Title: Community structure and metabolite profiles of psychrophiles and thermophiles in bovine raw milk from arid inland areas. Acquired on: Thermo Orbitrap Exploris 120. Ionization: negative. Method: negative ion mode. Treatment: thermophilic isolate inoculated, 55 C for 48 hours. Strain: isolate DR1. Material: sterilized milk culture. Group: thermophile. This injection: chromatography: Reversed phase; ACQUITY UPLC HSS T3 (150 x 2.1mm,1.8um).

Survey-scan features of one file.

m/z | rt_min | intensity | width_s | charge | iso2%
693.1367 | 6.46 | 5.7e4 | 7 | - | -
629.5207 | 6.46 | 5.2e4 | 2 | - | -
649.0231 | 6.46 | 8.8e4 | 2 | - | -
578.2149 | 6.46 | 4.3e4 | 4 | - | -
649.4682 | 6.47 | 1.5e5 | 3 | 1 | -
905.1927 | 6.47 | 8.8e4 | 3 | - | -
601.0199 | 6.47 | 6.6e4 | 2 | - | -
399.2766 | 6.47 | 5.6e4 | 3 | - | -
256.0733 | 6.47 | 5.5e4 | 3 | - | -
714.1306 | 6.47 | 5.2e4 | 5 | - | -
512.1008 | 6.47 | 4.5e4 | 6 | - | -
734.5077 | 6.47 | 3.9e4 | 1 | - | -
161.9141 | 6.47 | 1.2e5 | 89 | - | -
331.2684 | 6.47 | 7.9e4 | 25 | - | -
861.1031 | 6.47 | 7.9e4 | 3 | - | -
583.1446 | 6.47 | 7.2e4 | 4 | - | -
740.5260 | 6.47 | 7.1e4 | 15 | - | -
817.5802 | 6.47 | 6.4e4 | 23 | - | -
100.2464 | 6.47 | 6.2e4 | 7 | - | -
323.1545 | 6.47 | 5.5e4 | 3 | - | -
138.8905 | 6.47 | 5.1e4 | 2 | - | -
410.2065 | 6.47 | 4.6e4 | 4 | - | -
339.2005 | 6.47 | 4.0e4 | 5 | - | -
838.1412 | 6.47 | 4.0e4 | 1 | - | -
838.2455 | 6.47 | 4.0e4 | 5 | - | -
508.1055 | 6.48 | 2.4e5 | 32 | - | -
475.3457 | 6.48 | 8.9e4 | 5 | - | -
533.2294 | 6.48 | 7.2e4 | 17 | - | -
449.3319 | 6.48 | 6.7e4 | 5 | - | -
355.2284 | 6.48 | 5.4e4 | 2 | - | -
477.1307 | 6.48 | 5.3e4 | 1 | - | -
899.5562 | 6.48 | 5.1e4 | 2 | - | -
483.3298 | 6.48 | 6.3e4 | 8 | - | -
779.1439 | 6.48 | 5.5e4 | 3 | - | -
956.7285 | 6.48 | 4.4e4 | 3 | - | -
806.1637 | 6.49 | 1.2e5 | 3 | - | -
969.2042 | 6.49 | 7.6e4 | 3 | - | -
563.0681 | 6.49 | 6.0e4 | 3 | - | -
641.0931 | 6.49 | 5.6e4 | 2 | - | -
313.2394 | 6.49 | 4.4e4 | 1 | - | -
589.1245 | 6.49 | 1.5e5 | 45 | - | -
534.3852 | 6.49 | 1.2e5 | 2 | 1 | -
713.1593 | 6.49 | 9.9e4 | 3 | - | -
889.0982 | 6.49 | 6.4e4 | 3 | - | -
622.1931 | 6.49 | 4.2e4 | 3 | - | -
891.1736 | 6.50 | 2.2e5 | 5 | 1 | 45
262.1821 | 6.50 | 8.6e4 | 1 | - | -
513.3269 | 6.50 | 8.1e4 | 2 | - | -
395.2666 | 6.50 | 5.7e4 | 12 | - | -
187.0982 | 6.50 | 5.2e4 | 3 | - | -
100.2466 | 6.50 | 8.5e4 | 4 | - | -
107.3590 | 6.50 | 8.2e4 | 2 | - | -
572.3390 | 6.50 | 6.0e4 | 2 | - | -
921.1914 | 6.50 | 5.1e4 | 2 | - | -
107.2477 | 6.51 | 2.5e5 | 2 | - | -
629.3059 | 6.51 | 1.3e5 | 13 | - | -
870.1751 | 6.51 | 1.2e5 | 4 | - | -
639.3963 | 6.51 | 8.7e4 | 4 | - | -
493.3390 | 6.51 | 7.1e4 | 2 | - | -
544.2816 | 6.51 | 6.0e4 | 9 | - | -
347.0119 | 6.51 | 5.7e4 | 5 | - | -
812.3430 | 6.51 | 5.6e4 | 5 | - | -
597.3154 | 6.51 | 5.6e4 | 9 | - | -
651.0895 | 6.51 | 5.1e4 | 4 | - | -
902.1481 | 6.51 | 4.4e4 | 3 | - | -
822.1548 | 6.51 | 3.8e4 | 2 | - | -
649.0915 | 6.51 | 1.7e5 | 46 | - | -
876.5082 | 6.51 | 8.2e4 | 6 | - | -
283.2288 | 6.51 | 7.7e4 | 8 | - | -
821.5696 | 6.51 | 4.3e4 | 3 | - | -
426.2014 | 6.52 | 7.8e4 | 8 | - | -
843.1562 | 6.52 | 7.7e4 | 3 | - | -
925.1157 | 6.52 | 7.1e4 | 3 | - | -
278.2214 | 6.52 | 6.0e4 | 8 | - | -
676.4999 | 6.52 | 5.6e4 | 9 | - | -
810.1998 | 6.52 | 5.5e4 | 2 | - | -
923.2055 | 6.52 | 3.6e4 | 2 | - | -
777.1702 | 6.52 | 1.5e5 | 3 | - | -
778.3937 | 6.52 | 6.6e4 | 6 | - | -
902.2643 | 6.52 | 4.6e4 | 4 | - | -
509.3534 | 6.52 | 4.5e4 | 2 | - | -
616.1437 | 6.52 | 4.0e4 | 3 | - | -
122.0252 | 6.52 | 3.8e4 | 4 | - | -
775.0512 | 6.53 | 1.3e5 | 3 | - | -
630.3074 | 6.53 | 6.0e4 | 6 | - | -
714.1319 | 6.53 | 5.4e4 | 1 | - | -
146.9940 | 6.53 | 5.3e4 | 4 | - | -
623.1217 | 6.53 | 1.1e5 | 2 | - | -
809.0897 | 6.53 | 5.8e4 | 2 | - | -
641.2019 | 6.53 | 4.0e4 | 8 | - | -
773.0565 | 6.54 | 1.9e5 | 3 | - | -
934.1890 | 6.54 | 1.3e5 | 3 | 1 | -
565.3497 | 6.54 | 1.1e5 | 18 | - | -
151.0154 | 6.54 | 7.9e4 | 13 | - | -
101.9123 | 6.54 | 7.2e4 | 3 | - | -
140.9834 | 6.54 | 6.4e4 | 9 | - | -
874.6676 | 6.54 | 5.9e4 | 5 | - | -
256.0737 | 6.54 | 4.9e4 | 2 | - | -
128.0358 | 6.54 | 4.3e4 | 2 | - | -
543.1367 | 6.54 | 1.2e5 | 3 | - | -
753.3728 | 6.54 | 6.7e4 | 13 | - | -
224.0284 | 6.54 | 5.9e4 | 2 | - | -
102.9324 | 6.54 | 4.8e4 | 4 | - | -
527.3181 | 6.54 | 4.5e4 | 1 | - | -
841.1815 | 6.55 | 1.3e5 | 4 | - | -
650.0921 | 6.55 | 6.7e4 | 37 | - | -
588.3293 | 6.55 | 6.3e4 | 7 | - | -
611.1633 | 6.55 | 6.1e4 | 10 | - | -
209.0675 | 6.55 | 4.9e4 | 5 | - | -
578.4120 | 6.55 | 1.3e5 | 2 | - | -
445.0861 | 6.55 | 9.9e4 | 2 | - | -
241.0397 | 6.55 | 8.1e4 | 2 | - | -
138.0201 | 6.55 | 7.2e4 | 15 | - | -
647.1585 | 6.55 | 5.2e4 | 8 | - | -
240.0599 | 6.55 | 4.5e4 | 1 | - | -
494.3621 | 6.56 | 1.8e5 | 3 | - | -
839.0640 | 6.56 | 1.0e5 | 2 | - | -
330.9872 | 6.56 | 1.0e5 | 2 | - | -
768.5542 | 6.56 | 4.6e4 | 1 | - | -
328.9900 | 6.56 | 1.7e5 | 2 | - | -
837.0681 | 6.56 | 1.3e5 | 3 | - | -
907.1705 | 6.56 | 6.6e4 | 2 | - | -
483.2803 | 6.56 | 5.6e4 | 9 | - | -
515.3553 | 6.56 | 5.3e4 | 7 | - | -
647.0937 | 6.57 | 2.2e5 | 52 | - | -
607.0905 | 6.57 | 1.6e5 | 2 | - | -
360.2765 | 6.57 | 1.1e5 | 3 | - | -
531.4468 | 6.57 | 8.0e4 | 2 | - | -
957.7362 | 6.57 | 7.2e4 | 5 | - | -
339.2913 | 6.57 | 6.9e4 | 7 | - | -
620.4237 | 6.57 | 6.3e4 | 3 | - | -
821.5694 | 6.57 | 5.1e4 | 2 | - | -
588.1277 | 6.57 | 1.0e5 | 23 | - | -
182.9891 | 6.57 | 8.2e4 | 6 | - | -
483.3158 | 6.57 | 7.2e4 | 1 | - | -
585.2612 | 6.57 | 7.2e4 | 2 | - | -
744.5548 | 6.57 | 6.4e4 | 11 | - | -
769.1159 | 6.57 | 6.4e4 | 4 | - | -
998.2013 | 6.57 | 6.1e4 | 2 | - | -
657.1222 | 6.57 | 6.1e4 | 14 | - | -
635.1256 | 6.57 | 5.0e4 | 6 | - | -
601.5251 | 6.57 | 4.9e4 | 6 | - | -
453.1142 | 6.57 | 4.9e4 | 3 | - | -
294.8319 | 6.57 | 4.6e4 | 4 | - | -
525.2005 | 6.57 | 2.0e5 | 2 | - | -
905.1938 | 6.57 | 1.7e5 | 3 | 1 | -
901.0838 | 6.57 | 1.6e5 | 3 | - | -
441.2045 | 6.57 | 1.4e5 | 2 | - | -
451.1795 | 6.57 | 1.2e5 | 2 | - | -
513.1760 | 6.57 | 1.1e5 | 2 | - | -
237.9831 | 6.57 | 1.0e5 | 2 | - | -
109.0250 | 6.57 | 8.4e4 | 2 | - | -
156.9783 | 6.57 | 7.7e4 | 42 | - | -
745.5045 | 6.57 | 5.5e4 | 5 | - | -
850.6032 | 6.57 | 4.9e4 | 2 | - | -
410.2476 | 6.57 | 4.6e4 | 2 | - | -
307.1234 | 6.58 | 7.6e4 | 2 | - | -
399.2763 | 6.58 | 6.5e4 | 3 | - | -
700.6109 | 6.58 | 5.4e4 | 4 | - | -
493.3386 | 6.58 | 4.5e4 | 4 | - | -
585.1583 | 6.58 | 6.7e4 | 1 | - | -
452.2794 | 6.58 | 6.6e4 | 6 | - | -
172.9584 | 6.58 | 5.8e4 | 4 | - | -
576.3961 | 6.59 | 1.5e5 | 2 | - | -
969.2059 | 6.59 | 1.1e5 | 3 | - | -
779.5665 | 6.59 | 7.0e4 | 5 | - | -
961.2213 | 6.59 | 6.1e4 | 2 | - | -
886.1685 | 6.60 | 9.8e4 | 1 | - | -
629.3870 | 6.60 | 7.0e4 | 6 | - | -
829.5808 | 6.60 | 4.7e4 | 4 | - | -
297.0480 | 6.60 | 1.7e5 | 3 | - | -
518.3901 | 6.60 | 1.4e5 | 2 | 1 | -
489.2547 | 6.60 | 7.0e4 | 4 | - | -
283.2287 | 6.60 | 5.9e4 | 3 | - | -
244.9861 | 6.60 | 5.6e4 | 9 | - | -
257.0701 | 6.60 | 5.1e4 | 2 | - | -
539.0765 | 6.60 | 4.4e4 | 4 | - | -
140.9866 | 6.60 | 4.4e4 | 3 | - | -
136.8992 | 6.60 | 3.9e4 | 4 | - | -
614.1457 | 6.60 | 1.5e5 | 15 | - | -
356.1876 | 6.60 | 7.1e4 | 1 | - | -
543.4805 | 6.60 | 6.6e4 | 8 | - | -
720.4932 | 6.60 | 3.7e4 | 4 | - | -
717.1607 | 6.61 | 6.9e4 | 15 | - | -
239.1296 | 6.61 | 6.6e4 | 30 | - | -
397.3331 | 6.61 | 5.6e4 | 10 | - | -
705.4727 | 6.61 | 4.9e4 | 5 | - | -
605.3392 | 6.61 | 9.5e4 | 2 | - | -
471.3494 | 6.62 | 8.3e4 | 3 | - | -
597.1559 | 6.62 | 6.2e4 | 4 | - | -
477.3054 | 6.62 | 5.2e4 | 1 | - | -
490.2798 | 6.62 | 5.0e4 | 4 | - | -
311.2601 | 6.62 | 5.0e4 | 2 | - | -
592.4280 | 6.62 | 6.7e4 | 1 | - | -
477.1304 | 6.62 | 6.0e4 | 4 | - | -
721.5046 | 6.62 | 5.9e4 | 10 | - | -
410.2065 | 6.62 | 5.5e4 | 2 | - | -
789.5519 | 6.62 | 4.4e4 | 3 | - | -
667.3912 | 6.63 | 1.7e5 | 2 | 1 | -
256.0732 | 6.63 | 7.0e4 | 5 | - | -
521.1758 | 6.63 | 5.9e4 | 6 | - | -
664.1627 | 6.63 | 5.0e4 | 2 | - | -
209.0675 | 6.63 | 4.9e4 | 6 | - | -
715.4228 | 6.63 | 3.8e4 | 3 | - | -
617.1526 | 6.63 | 1.5e5 | 3 | - | -
327.2551 | 6.63 | 9.6e4 | 6 | - | -
663.4828 | 6.63 | 8.0e4 | 2 | - | -
622.1934 | 6.63 | 7.1e4 | 5 | - | -
711.0387 | 6.63 | 6.9e4 | 5 | - | -
125.9293 | 6.63 | 5.7e4 | 3 | - | -
775.0512 | 6.63 | 5.3e4 | 2 | - | -
393.2684 | 6.63 | 4.4e4 | 2 | - | -
587.1273 | 6.64 | 2.2e5 | 51 | - | -
475.2902 | 6.64 | 1.2e5 | 2 | - | -
402.1330 | 6.64 | 4.9e4 | 3 | - | -
528.1841 | 6.64 | 4.8e4 | 3 | - | -
773.4083 | 6.64 | 3.9e4 | 1 | - | -
611.3856 | 6.64 | 9.8e4 | 3 | - | -
773.0543 | 6.64 | 9.2e4 | 3 | - | -
715.1315 | 6.64 | 6.9e4 | 4 | - | -
373.0463 | 6.64 | 5.9e4 | 2 | - | -
325.2392 | 6.64 | 5.5e4 | 3 | - | -
489.3634 | 6.65 | 1.3e5 | 2 | - | -
772.4571 | 6.65 | 7.5e4 | 7 | - | -
416.3393 | 6.65 | 7.2e4 | 3 | - | -
658.3694 | 6.65 | 6.2e4 | 5 | - | -
426.2012 | 6.65 | 5.3e4 | 1 | - | -
293.2132 | 6.65 | 4.9e4 | 3 | - | -
521.3903 | 6.66 | 1.6e5 | 2 | - | -
239.0679 | 6.66 | 8.2e4 | 28 | - | -
278.2216 | 6.66 | 5.9e4 | 2 | - | -
930.6108 | 6.66 | 5.0e4 | 3 | - | -
476.3790 | 6.66 | 9.0e4 | 1 | - | -
621.1172 | 6.66 | 8.1e4 | 1 | - | -
234.1505 | 6.66 | 7.0e4 | 2 | - | -
406.3083 | 6.66 | 6.2e4 | 7 | - | -
347.0119 | 6.66 | 6.0e4 | 10 | - | -
415.2323 | 6.67 | 1.8e5 | 2 | - | -
619.1189 | 6.67 | 1.4e5 | 1 | - | -
697.4490 | 6.67 | 1.3e5 | 2 | 1 | -
405.0904 | 6.67 | 8.3e4 | 26 | - | -
837.0658 | 6.67 | 8.1e4 | 2 | - | -
574.4168 | 6.67 | 7.6e4 | 3 | - | -
171.1032 | 6.67 | 7.5e4 | 6 | - | -
763.1500 | 6.67 | 6.8e4 | 2 | - | -
151.0154 | 6.67 | 6.7e4 | 5 | - | -
155.9944 | 6.67 | 5.3e4 | 2 | - | -
813.3401 | 6.67 | 6.8e4 | 11 | - | -
857.1758 | 6.67 | 6.3e4 | 3 | - | -
497.3321 | 6.68 | 1.7e5 | 2 | - | -
889.1834 | 6.68 | 1.1e5 | 3 | 2 | -
372.1594 | 6.68 | 7.3e4 | 13 | - | -
778.3934 | 6.68 | 7.3e4 | 7 | - | -
733.3631 | 6.68 | 6.4e4 | 3 | - | -
460.2819 | 6.68 | 5.7e4 | 4 | - | -
839.0635 | 6.68 | 5.4e4 | 3 | - | -
901.0815 | 6.68 | 1.1e5 | 4 | - | -
379.2356 | 6.68 | 6.8e4 | 8 | - | -
513.2231 | 6.68 | 6.7e4 | 1 | - | -
909.1207 | 6.68 | 4.2e4 | 1 | - | -
562.4168 | 6.69 | 2.0e5 | 3 | 1 | -
921.6919 | 6.69 | 9.5e4 | 4 | - | -
349.2422 | 6.69 | 5.8e4 | 10 | - | -
367.1807 | 6.69 | 1.1e5 | 2 | - | -
182.9892 | 6.69 | 7.8e4 | 3 | - | -
516.2208 | 6.69 | 7.3e4 | 6 | - | -
969.2071 | 6.69 | 6.1e4 | 3 | - | -
590.1248 | 6.69 | 5.7e4 | 5 | - | -
693.1358 | 6.70 | 6.1e4 | 9 | - | -
953.1955 | 6.70 | 1.4e5 | 8 | 2 | -
767.1150 | 6.70 | 5.0e4 | 2 | - | -
492.3444 | 6.71 | 1.7e5 | 28 | - | -
544.4057 | 6.71 | 1.2e5 | 3 | - | -
381.3380 | 6.71 | 1.1e5 | 5 | - | -
403.1691 | 6.71 | 9.3e4 | 1 | - | -
509.1714 | 6.71 | 8.4e4 | 11 | - | -
681.4066 | 6.71 | 2.5e5 | 2 | 1 | -
649.4481 | 6.71 | 1.3e5 | 2 | - | -
985.7041 | 6.71 | 9.8e4 | 3 | - | -
795.5548 | 6.71 | 7.9e4 | 5 | - | -
137.8923 | 6.71 | 2.0e5 | 30 | - | -
323.1546 | 6.71 | 9.3e4 | 11 | - | -
297.0480 | 6.71 | 6.6e4 | 3 | - | -
792.6170 | 6.71 | 5.7e4 | 2 | - | -
577.2895 | 6.72 | 1.3e5 | 2 | - | -
150.0096 | 6.72 | 1.2e5 | 2 | - | -
211.0469 | 6.72 | 1.1e5 | 2 | - | -
531.1198 | 6.72 | 1.1e5 | 10 | - | -
686.4790 | 6.72 | 1.0e5 | 1 | - | -
849.6509 | 6.72 | 7.6e4 | 8 | - | -
323.1726 | 6.72 | 1.2e5 | 3 | - | -
393.2794 | 6.72 | 8.4e4 | 3 | - | -
472.2420 | 6.73 | 2.3e5 | 24 | - | -
772.5593 | 6.73 | 2.1e5 | 8 | - | -
116.0721 | 6.73 | 1.1e5 | 88 | - | -
284.2685 | 6.73 | 9.8e4 | 17 | - | -
433.2823 | 6.73 | 1.4e5 | 1 | - | -
850.6044 | 6.73 | 1.3e5 | 3 | - | -
471.3858 | 6.73 | 1.1e5 | 9 | - | -
657.1941 | 6.73 | 1.0e5 | 9 | - | -
756.5949 | 6.73 | 9.9e4 | 4 | - | -
778.3942 | 6.73 | 9.4e4 | 3 | - | -
508.2838 | 6.73 | 9.3e4 | 1 | - | -
801.5530 | 6.73 | 8.7e4 | 5 | - | -
609.3951 | 6.73 | 8.6e4 | 3 | - | -
719.2471 | 6.73 | 7.9e4 | 4 | - | -
921.6930 | 6.74 | 1.0e5 | 2 | - | -
821.5681 | 6.74 | 8.5e4 | 7 | - | -
470.2150 | 6.74 | 6.9e4 | 2 | - | -
848.6518 | 6.74 | 1.4e5 | 8 | - | -
771.3931 | 6.74 | 9.8e4 | 4 | - | -
520.1789 | 6.75 | 1.2e5 | 17 | - | -
632.1724 | 6.75 | 1.0e5 | 16 | - | -
868.6466 | 6.75 | 1.5e5 | 11 | - | -
688.5676 | 6.75 | 1.1e5 | 2 | - | -
405.0905 | 6.75 | 1.1e5 | 6 | - | -
831.1622 | 6.75 | 8.0e4 | 2 | - | -
823.5842 | 6.76 | 2.0e5 | 15 | - | -
847.6473 | 6.76 | 1.7e5 | 9 | - | -
487.4021 | 6.76 | 1.5e5 | 13 | - | -
644.4595 | 6.76 | 1.3e5 | 5 | - | -
716.1606 | 6.76 | 1.3e5 | 19 | - | -
579.1449 | 6.76 | 1.2e5 | 12 | - | -
707.1518 | 6.76 | 1.2e5 | 5 | - | -
600.5230 | 6.76 | 1.0e5 | 6 | - | -
650.0922 | 6.76 | 8.6e4 | 2 | - | -
620.4268 | 6.76 | 2.4e5 | 7 | - | -
560.4019 | 6.76 | 1.8e5 | 2 | - | -
283.1712 | 6.76 | 1.6e5 | 2 | - | -
598.5437 | 6.76 | 1.2e5 | 2 | - | -
462.0999 | 6.76 | 1.1e5 | 10 | - | -
483.2805 | 6.76 | 1.0e5 | 4 | - | -
519.3733 | 6.77 | 2.5e5 | 2 | - | -
397.3699 | 6.77 | 2.3e5 | 10 | - | -
483.3297 | 6.77 | 1.6e5 | 8 | - | -
767.5449 | 6.77 | 1.6e5 | 12 | - | -
921.1899 | 6.77 | 1.2e5 | 7 | - | -
374.2924 | 6.77 | 1.2e5 | 2 | - | -
609.4044 | 6.77 | 1.2e5 | 3 | - | -
873.6416 | 6.77 | 1.0e5 | 4 | - | -
698.6329 | 6.77 | 9.6e4 | 5 | - | -
447.2197 | 6.77 | 2.4e5 | 21 | - | -
985.2029 | 6.77 | 2.0e5 | 2 | - | -
225.0623 | 6.77 | 1.9e5 | 160 | - | -
846.6803 | 6.77 | 1.6e5 | 16 | - | -
604.4816 | 6.77 | 1.5e5 | 7 | - | -
410.2481 | 6.77 | 1.2e5 | 6 | - | -
467.4483 | 6.77 | 1.1e5 | 6 | - | -
282.2529 | 6.77 | 1.1e5 | 30 | - | -
410.2065 | 6.77 | 8.0e4 | 2 | - | -
849.6000 | 6.78 | 1.8e5 | 13 | - | -
942.7406 | 6.78 | 1.4e5 | 6 | - | -
821.3702 | 6.78 | 1.3e5 | 4 | - | -
861.6443 | 6.78 | 1.0e5 | 6 | - | -
349.2421 | 6.78 | 9.6e4 | 5 | - | -
426.2015 | 6.78 | 8.3e4 | 6 | - | -
585.3036 | 6.78 | 2.0e5 | 4 | - | -
842.5935 | 6.78 | 1.8e5 | 19 | 1 | -
508.3514 | 6.78 | 1.3e5 | 15 | - | -
855.5984 | 6.78 | 1.2e5 | 6 | - | -
581.3706 | 6.78 | 8.9e4 | 2 | - | -
101.0248 | 6.78 | 8.7e4 | 3 | - | -
607.2962 | 6.79 | 2.4e5 | 5 | - | -
807.5067 | 6.79 | 2.0e5 | 2 | - | -
724.4872 | 6.79 | 1.8e5 | 4 | - | -
791.1832 | 6.79 | 1.0e5 | 3 | - | -
657.1228 | 6.79 | 1.0e5 | 7 | - | -
888.6823 | 6.79 | 9.8e4 | 5 | - | -
347.0119 | 6.79 | 9.3e4 | 3 | - | -
955.1866 | 6.79 | 9.1e4 | 3 | - | -
632.3168 | 6.79 | 2.3e5 | 7 | - | -
740.5262 | 6.79 | 1.7e5 | 14 | - | -
700.1711 | 6.79 | 1.2e5 | 7 | - | -
172.9585 | 6.79 | 1.1e5 | 7 | - | -
533.3172 | 6.79 | 1.0e5 | 6 | - | -
869.6490 | 6.79 | 9.4e4 | 2 | - | -
927.6079 | 6.80 | 1.6e5 | 2 | - | -
855.6624 | 6.80 | 1.5e5 | 12 | - | -
706.4983 | 6.80 | 1.4e5 | 2 | - | -
734.5737 | 6.80 | 1.4e5 | 9 | - | -
339.2007 | 6.80 | 1.0e5 | 4 | - | -
800.5472 | 6.80 | 2.3e5 | 22 | - | -
625.4489 | 6.80 | 1.9e5 | 7 | - | -
824.5804 | 6.80 | 1.6e5 | 14 | - | -
722.5105 | 6.80 | 1.3e5 | 6 | - | -
505.3375 | 6.80 | 1.2e5 | 5 | - | -
598.5080 | 6.80 | 1.1e5 | 3 | - | -
708.4936 | 6.80 | 9.3e4 | 1 | - | -
860.6393 | 6.81 | 2.1e5 | 25 | - | -
700.4165 | 6.81 | 1.7e5 | 16 | - | -
446.2251 | 6.81 | 1.7e5 | 16 | - | -
816.4470 | 6.81 | 1.2e5 | 4 | - | -
463.3115 | 6.81 | 1.2e5 | 5 | - | -
683.5090 | 6.81 | 1.1e5 | 3 | - | -
617.3262 | 6.81 | 2.2e5 | 6 | - | -
828.5788 | 6.81 | 2.1e5 | 21 | - | -
794.5503 | 6.81 | 1.6e5 | 10 | - | -
615.5130 | 6.81 | 1.3e5 | 10 | - | -
608.2970 | 6.81 | 1.3e5 | 3 | - | -
714.1329 | 6.81 | 1.3e5 | 3 | - | -
